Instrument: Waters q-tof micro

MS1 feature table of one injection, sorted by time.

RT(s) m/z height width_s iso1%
326 631.568 4.0e3 3 40
326 851.653 1.5e3 4 -
326 613.556 2.9e3 2 53
326 826.628 2.3e3 1 -
326 627.536 3.4e3 3 45
326 514.328 2.2e3 2 -
327 364.260 1.8e3 3 -
327 804.636 4.5e3 4 26
327 837.687 4.0e3 2 73
327 764.516 3.8e3 2 -
327 758.512 7.2e3 4 47
327 745.547 1.7e3 4 -
327 765.521 1.7e3 3 -
328 720.987 7.2e3 2 -
328 892.685 2.7e3 2 -
328 84.959 1.8e3 2 -
328 90.000 1.7e3 2 -
328 739.528 1.5e3 3 113
328 84.983 1.8e3 2 -
328 90.409 1.7e3 1 -
328 89.961 1.6e3 2 -
328 89.950 1.4e3 3 -
328 90.389 2.3e3 2 -
328 90.190 2.1e3 2 -
328 90.207 1.9e3 2 -
328 90.007 1.9e3 2 -
328 89.986 1.8e3 2 -
328 90.201 1.7e3 2 -
328 90.175 1.5e3 2 -
328 84.997 1.5e3 2 -
328 90.231 1.4e3 2 -
328 90.168 2.2e3 3 -
328 752.544 1.7e3 3 -
328 89.965 1.7e3 2 -
329 90.159 2.3e3 2 -
329 95.476 1.8e3 3 -
329 90.219 1.7e3 2 -
329 90.366 1.6e3 2 -
329 90.149 1.5e3 3 -
329 752.532 1.6e3 2 93
329 746.850 3.3e3 1 -
329 607.585 1.8e3 2 -
329 95.537 1.5e3 2 -
329 716.561 6.9e3 5 41
329 784.524 5.5e3 3 45
329 759.508 2.1e3 2 -
330 760.607 7.1e3 2 50
330 531.479 1.9e3 2 -
330 419.353 9.8e3 2 32
330 548.504 9.7e3 2 42
330 764.523 3.8e3 5 -
330 786.596 2.3e3 1 -
330 760.639 2.1e3 3 -
330 624.556 2.0e3 3 -
330 598.540 1.9e3 3 -
330 838.683 1.9e3 2 -
330 738.624 1.6e3 3 -
330 778.618 5.7e3 6 42
330 734.602 2.1e3 2 -
330 833.650 2.1e3 2 -
330 563.504 1.9e3 2 -
330 837.678 1.8e3 4 -
330 826.565 1.8e3 4 66
330 756.641 3.1e3 1 -
330 808.665 2.5e3 4 -
330 791.640 1.7e3 2 -
331 790.557 1.0e4 9 -
331 849.656 5.7e3 3 -
331 809.654 5.5e3 2 -
331 686.572 5.3e3 3 43
331 836.611 3.0e3 2 -
331 734.579 2.5e3 2 -
331 792.570 2.3e3 2 -
331 788.679 7.9e3 1 -
331 603.500 1.7e3 3 45
331 820.614 6.5e3 1 -
331 846.631 3.6e3 4 68
331 718.568 2.4e3 2 -
331 878.659 1.8e3 3 70
331 794.579 7.5e3 2 -
331 820.608 5.8e3 3 -
331 791.561 4.9e3 10 -
331 836.653 2.5e3 2 -
331 691.524 2.3e3 3 54
331 707.500 2.0e3 2 -
332 807.618 5.6e3 5 -
332 797.591 2.3e3 2 -
332 778.570 2.1e3 3 -
332 844.617 3.4e3 2 44
332 361.275 2.1e3 3 -
332 816.570 1.6e3 6 -
333 662.572 1.1e4 2 53
333 810.598 8.0e3 5 39
333 667.527 7.4e3 3 45
333 683.501 5.0e3 3 51
333 645.549 4.1e3 2 38
333 639.571 2.6e3 3 50
333 671.573 1.8e3 3 -
333 389.306 1.7e3 3 -
333 831.691 9.8e3 3 44
333 851.643 6.8e3 2 -
333 551.378 2.9e3 4 57
333 808.610 1.9e3 3 -
333 836.545 1.6e3 2 -
333 512.310 1.4e3 3 -
333 835.665 5.5e3 7 -
333 876.676 2.8e3 4 -
333 623.620 2.2e3 2 34
333 784.636 2.1e3 3 -
333 841.578 2.1e3 6 -
333 392.293 1.7e3 3 -
333 688.589 6.2e3 3 46
333 888.645 4.9e3 3 87
333 693.544 4.5e3 3 -
333 770.591 3.6e3 2 -
333 796.623 1.9e3 2 -
333 812.541 1.7e3 7 -
333 904.618 1.6e3 3 62
333 339.292 1.5e3 3 -
334 852.642 3.5e3 2 -
334 838.552 1.9e3 3 41
334 694.537 1.4e3 4 -
334 768.574 1.2e4 3 -
334 825.620 1.1e4 2 -
334 748.565 4.7e3 1 -
334 769.598 2.9e3 2 -
334 587.547 2.2e3 2 -
334 837.627 5.0e3 3 79
334 852.657 3.8e3 2 -
334 709.517 3.7e3 6 30
334 838.645 2.2e3 3 -
334 785.642 1.9e3 2 -
334 792.565 1.7e3 7 -
334 878.605 4.4e3 3 64
334 743.533 1.7e3 2 -
334 814.569 3.0e3 4 48
334 930.623 2.9e3 2 60
334 892.597 2.4e3 5 -
334 815.646 2.3e3 2 -
334 631.565 2.1e3 2 49
334 694.547 1.7e3 4 -
335 916.680 1.2e4 2 56
335 892.679 9.9e3 9 62
335 755.578 7.8e3 3 -
335 568.567 6.1e3 3 -
335 313.274 3.1e3 7 -
335 636.558 2.7e3 2 31
335 590.545 2.5e3 3 59
335 938.659 2.2e3 2 -
335 784.579 3.5e3 2 46
335 641.511 2.6e3 3 33
335 914.658 2.0e3 7 -
335 718.565 2.0e3 2 -
335 860.666 1.8e3 2 -
335 606.523 1.5e3 2 59
335 657.485 2.1e3 3 42
335 666.577 1.7e3 3 -
335 629.518 1.6e3 2 52
335 854.666 7.3e3 6 58
335 840.577 3.4e3 2 -
335 708.509 2.7e3 8 -
335 759.223 2.2e3 2 -
335 942.692 2.2e3 3 62
336 847.658 2.7e3 2 51
336 758.221 2.6e3 3 -
336 645.486 1.6e3 2 45
336 735.574 3.1e3 4 -
336 815.613 2.6e3 1 -
336 820.582 2.0e3 4 -
336 831.666 1.4e3 1 -
336 872.649 5.2e3 3 52
336 763.593 1.5e3 2 -
337 795.631 3.7e3 3 -
337 832.688 3.2e3 3 51
337 763.604 2.0e3 3 -
337 722.550 1.6e3 2 -
337 846.634 1.1e4 2 54
337 651.534 4.0e3 3 53
337 865.614 2.9e3 3 -
337 830.666 2.4e3 4 -
337 551.376 2.3e3 7 -
337 914.640 1.6e3 3 81
337 839.631 1.5e3 5 -
337 736.567 1.5e3 2 -
337 812.594 1.1e4 6 -
337 815.692 3.6e3 4 23
337 651.519 2.0e3 2 -
337 836.551 1.7e3 3 -
337 722.575 1.4e3 1 -
337 838.580 4.8e3 2 -
337 667.510 4.0e3 2 38
337 890.655 2.5e3 3 50
337 629.551 5.3e3 2 49
337 788.629 3.5e3 1 -
337 805.594 2.4e3 2 -
337 830.654 2.4e3 3 -
337 837.624 2.0e3 2 -
338 628.374 1.7e3 3 -
338 842.582 1.4e3 1 -
338 806.673 5.2e3 3 39
338 812.653 5.1e3 2 -
338 788.574 4.6e3 2 -
338 814.589 2.3e3 1 -
338 840.565 1.9e3 1 -
338 1157.421 1.4e3 3 110
338 788.598 8.8e3 3 -
338 816.579 1.6e3 3 -
338 854.575 1.5e3 3 -
338 773.579 2.9e3 2 -
338 735.568 1.8e3 1 -
338 880.674 1.6e3 2 -
339 838.590 1.2e4 3 51
339 184.074 3.8e3 3 -
339 1157.920 2.4e3 2 33
339 855.572 1.4e3 3 -
339 794.635 4.3e3 2 -
339 809.623 1.5e3 1 -
339 880.681 2.4e3 4 -
339 836.611 1.9e3 4 52
339 562.552 1.6e3 3 39
340 813.595 5.4e3 6 -
340 864.610 5.2e3 6 -
340 828.591 2.5e3 2 -
340 778.642 1.9e3 3 -
340 815.604 1.6e3 3 -
340 714.609 1.6e3 3 -
340 747.607 4.0e3 2 -
340 888.643 1.5e3 5 60
340 799.675 4.3e3 1 -
340 602.549 2.0e3 2 -
340 807.610 8.3e3 3 50
340 708.510 2.8e3 7 -
340 795.611 2.0e3 2 -
340 792.575 1.6e3 4 -
340 736.542 1.6e3 3 -
341 746.597 1.0e4 3 -
341 787.668 4.4e3 3 41
341 709.516 5.8e3 3 -
341 788.615 5.5e3 4 -
341 758.593 2.5e3 3 -
341 688.587 5.5e3 3 56
341 802.571 5.4e3 2 34
341 862.668 3.4e3 3 80
341 535.509 1.9e3 3 31
341 646.611 1.4e3 3 -
341 828.682 8.8e3 2 56
341 693.542 6.8e3 3 51
341 851.673 4.8e3 3 -
341 783.590 3.6e3 2 -
341 794.604 2.1e3 3 -
341 840.653 3.9e3 5 67
341 819.649 2.6e3 1 -
341 733.579 2.1e3 1 -
341 846.628 1.8e3 2 -
341 814.561 1.5e3 5 -
342 768.589 9.8e3 3 51
342 820.584 9.5e3 3 70
342 725.398 4.5e3 2 39
342 690.604 3.4e3 2 49
342 848.648 3.2e3 3 59
342 338.342 2.7e3 15 -
342 655.526 1.8e3 2 43
342 575.500 1.7e3 3 -
342 287.238 1.6e3 2 -
342 341.305 7.0e3 3 19
342 823.636 4.9e3 3 -
342 657.580 2.9e3 3 37
342 842.570 2.4e3 3 -
342 832.655 2.4e3 2 63
342 784.576 1.7e3 3 -
343 734.570 7.2e3 4 42
343 874.631 3.8e3 3 59
343 589.554 2.2e3 4 40
343 758.575 1.9e3 3 -
343 752.558 8.4e3 5 55
343 636.490 2.1e3 4 -
343 774.539 1.7e3 5 -
343 840.570 2.2e3 3 -
343 876.675 1.5e3 1 -
343 726.540 3.5e3 2 42
343 721.515 3.4e3 3 -
343 667.617 1.5e3 2 -
344 392.294 2.2e3 2 -
344 944.706 2.0e3 2 58
344 666.603 4.8e3 4 -
344 663.455 9.1e3 5 -
344 812.620 3.0e3 3 -
344 791.560 2.9e3 8 35
344 825.645 2.1e3 1 -
344 721.505 1.9e3 3 -
344 840.563 1.5e3 3 -
344 819.632 1.5e3 2 -
344 621.545 7.8e3 3 43
344 569.515 4.0e3 2 -
344 918.695 1.0e4 5 63
344 914.660 3.6e3 3 53
344 1160.002 3.5e3 2 87
344 787.600 2.6e3 4 -
344 790.642 2.4e3 1 -
344 726.547 2.0e3 1 -
344 854.596 1.5e3 1 -
345 802.679 1.3e4 2 26
345 1186.022 1.2e4 2 81
345 850.648 6.6e3 2 -
345 664.459 4.4e3 7 35
345 311.258 3.0e3 3 -
345 754.558 1.6e3 5 -
345 588.557 1.4e3 3 -
345 787.617 4.0e3 1 -
345 823.666 3.6e3 2 -
345 788.610 2.4e3 2 -
345 824.651 6.8e3 1 -
345 341.305 5.1e3 2 18
345 849.632 3.0e3 2 -
346 972.736 9.1e3 2 62
346 852.683 4.5e3 3 -
346 634.615 3.0e3 2 40
346 685.502 2.3e3 3 -
346 994.719 4.0e3 2 56
346 778.574 2.4e3 3 69
346 784.612 2.4e3 4 -
346 808.625 2.2e3 2 -
346 746.569 1.9e3 4 -
346 880.660 1.7e3 2 -
346 757.594 8.9e3 8 48
346 799.669 6.1e3 3 -
346 874.699 4.8e3 3 56
346 669.543 3.1e3 2 45
346 932.627 2.2e3 1 -
346 900.712 2.1e3 3 58
346 796.610 2.0e3 2 -
346 829.690 1.6e3 2 -
346 854.608 9.2e3 2 55
346 906.621 6.6e3 2 53
346 849.655 4.3e3 2 -
346 656.593 2.6e3 2 54
346 754.569 2.7e3 3 -
346 933.639 2.2e3 2 -
346 780.593 2.2e3 2 -
347 850.664 5.7e3 4 -
347 880.621 5.1e3 2 57
347 788.668 3.4e3 2 -
347 853.685 3.0e3 4 -
347 891.654 2.0e3 2 -
347 890.650 1.8e3 2 -
347 708.584 1.6e3 4 -
347 762.635 7.7e3 4 48
347 825.642 5.1e3 2 -
347 824.620 4.6e3 1 -
347 971.634 2.1e3 3 -
347 365.303 2.3e3 2 -
347 919.630 1.4e3 1 -
348 814.217 2.2e3 2 -
348 893.694 2.0e3 2 -
348 426.322 4.0e3 3 51
348 728.560 1.8e3 2 -
348 814.540 1.6e3 4 -
348 814.145 1.1e4 2 -
348 832.658 2.8e3 3 81
348 814.605 2.5e3 2 -
348 814.369 1.4e3 2 -
348 184.074 1.0e4 3 9
348 426.318 3.9e3 3 52
349 794.622 1.6e3 3 -
349 853.648 6.6e3 3 -
349 629.552 2.1e3 4 37
349 946.724 3.6e3 2 52
349 774.632 2.6e3 2 -
349 814.610 2.5e3 3 -
349 971.645 2.4e3 4 -
349 824.620 4.1e3 1 -
349 828.586 3.6e3 2 46
349 734.577 2.4e3 1 -
349 628.551 2.3e3 3 -
349 920.637 2.1e3 4 -
349 871.695 1.7e3 2 -
349 699.256 3.5e3 2 -
349 861.680 2.7e3 5 47
349 808.622 2.6e3 4 -
349 871.719 1.9e3 2 -
349 798.589 1.7e3 2 50
349 640.574 1.4e3 2 -
350 813.601 5.8e3 4 -
350 848.667 3.4e3 1 -
350 840.631 2.5e3 3 -
350 864.692 1.8e3 1 -
350 700.243 1.7e3 1 -
350 972.653 1.5e3 1 -
350 698.257 4.7e3 2 -
350 700.257 3.2e3 2 -
350 341.305 2.8e3 3 -
350 633.490 2.3e3 2 41
350 907.633 2.2e3 3 -
350 643.530 7.4e3 2 39
350 874.692 3.0e3 2 -
350 875.674 2.3e3 3 -
350 849.657 2.1e3 2 -
350 804.586 2.0e3 2 -
350 782.607 1.1e4 3 48
350 659.502 4.8e3 2 39
